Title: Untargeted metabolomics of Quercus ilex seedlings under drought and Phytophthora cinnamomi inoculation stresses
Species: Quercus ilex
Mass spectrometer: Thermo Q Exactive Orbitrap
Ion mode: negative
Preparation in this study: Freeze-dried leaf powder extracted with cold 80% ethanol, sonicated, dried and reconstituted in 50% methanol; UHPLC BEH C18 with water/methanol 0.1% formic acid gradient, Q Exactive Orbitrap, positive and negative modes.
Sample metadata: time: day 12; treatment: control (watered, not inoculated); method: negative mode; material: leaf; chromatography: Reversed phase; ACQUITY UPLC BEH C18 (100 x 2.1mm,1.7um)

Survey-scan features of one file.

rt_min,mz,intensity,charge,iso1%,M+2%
4.87,343.139,1.2e6,1,18,-
4.87,287.056,8.7e5,1,15,-
4.87,365.181,1.6e6,1,19,-
4.87,617.130,8.0e5,1,42,-
4.88,451.088,9.6e5,1,22,-
4.88,675.208,9.4e5,1,36,-
4.88,391.161,3.3e6,1,20,-
4.89,393.177,2.5e6,1,20,-
4.90,198.936,1.6e6,-,-,-
4.90,539.177,2.0e6,1,36,-
4.90,427.182,2.0e6,1,17,-
4.90,583.182,1.7e6,1,41,11
4.90,447.187,9.4e5,1,24,-
4.91,113.989,6.1e6,-,-,-
4.91,541.192,6.0e6,1,27,-
4.91,587.198,2.4e6,1,30,7
4.91,639.169,9.8e5,1,28,-
4.92,573.067,1.6e6,1,31,-
4.92,519.208,1.2e6,1,30,-
4.92,405.130,1.1e6,1,19,-
4.92,403.161,9.0e5,1,22,-
4.92,375.130,8.8e5,-,-,-
4.93,113.989,6.9e6,-,-,-
4.93,443.156,6.1e6,1,19,3
4.93,199.059,5.0e6,1,8,-
4.93,78.959,2.9e6,-,-,-
4.93,327.108,2.9e6,1,17,-
4.93,609.109,1.5e6,1,30,-
4.93,251.030,1.3e6,-,-,-
4.93,229.048,1.3e6,-,-,-
4.93,525.218,1.2e6,1,20,-
4.93,409.150,1.0e6,1,20,-
4.93,467.213,8.4e5,1,21,-
4.93,363.166,1.1e6,1,17,-
4.93,216.928,1.0e6,-,-,-
4.94,377.181,2.0e6,1,19,-
4.94,375.166,3.1e6,1,17,-
4.94,563.234,2.3e6,1,28,-
4.94,945.092,9.3e5,2,76,-
4.95,287.067,6.0e6,1,15,-
4.95,543.041,2.3e6,2,55,-
4.95,571.203,1.7e6,-,-,-
4.95,525.161,1.5e6,1,30,-
4.95,483.115,1.1e6,1,20,-
4.95,451.218,3.0e6,1,24,-
4.95,112.989,2.2e6,-,-,-
4.95,673.261,8.6e5,1,42,-
4.96,448.182,2.8e6,-,-,-
4.96,78.959,2.5e6,-,-,-
4.96,385.186,1.6e6,1,22,-
4.96,517.138,1.2e6,1,26,-
4.96,493.193,6.0e6,1,26,5
4.96,100.933,2.4e6,-,-,-
4.96,551.151,2.1e6,1,31,-
4.96,357.119,1.2e6,1,20,-
4.96,271.119,1.2e6,1,13,-
4.96,424.163,9.8e5,1,22,-
4.97,497.169,2.1e6,-,-,-
4.97,541.026,1.8e6,2,76,-
4.97,199.097,1.5e6,-,-,-
4.97,467.119,1.0e6,1,27,-
4.97,313.056,7.7e5,-,-,-
4.97,531.038,1.7e6,1,22,-
4.97,555.075,1.5e6,1,27,-
4.97,275.020,1.1e6,1,19,-
4.98,927.111,2.1e6,1,43,12
4.98,539.059,7.9e5,1,34,-
4.98,391.103,5.8e6,1,21,4
4.98,629.078,1.1e6,1,31,-
4.99,587.307,5.5e6,1,32,8
4.99,305.124,3.2e6,1,15,-
4.99,269.100,2.4e6,1,13,-
4.99,407.110,1.4e6,1,24,-
4.99,219.124,9.1e5,-,-,-
5.00,517.265,4.8e6,1,32,6
5.00,299.090,1.3e6,1,16,-
5.00,481.099,1.2e6,1,32,-
5.00,505.096,8.4e5,1,35,-
5.00,113.989,7.0e6,-,-,-
5.00,281.139,3.0e6,1,18,-
5.00,112.982,2.1e6,-,-,-
5.00,573.067,2.0e6,1,33,-
5.00,817.386,2.0e6,1,48,14
5.00,503.122,1.9e6,-,-,-
5.00,501.185,1.4e6,-,-,-
5.00,537.172,9.5e5,1,24,-
5.00,321.101,9.2e5,1,25,-
5.00,485.188,8.9e5,-,-,-
5.01,529.250,1.4e6,1,23,-
5.01,447.150,7.8e5,1,29,-
5.01,215.092,1.4e6,-,-,-
5.01,487.101,8.9e5,1,31,50
5.02,565.117,4.0e6,1,25,6
5.02,481.171,2.8e6,1,30,-
5.02,443.156,2.7e6,1,23,-
5.02,495.151,2.4e6,1,27,-
5.02,553.156,2.1e6,1,31,-
5.02,89.024,1.5e6,-,-,-
5.02,549.102,7.7e5,-,-,-
5.02,405.046,1.1e6,1,22,-
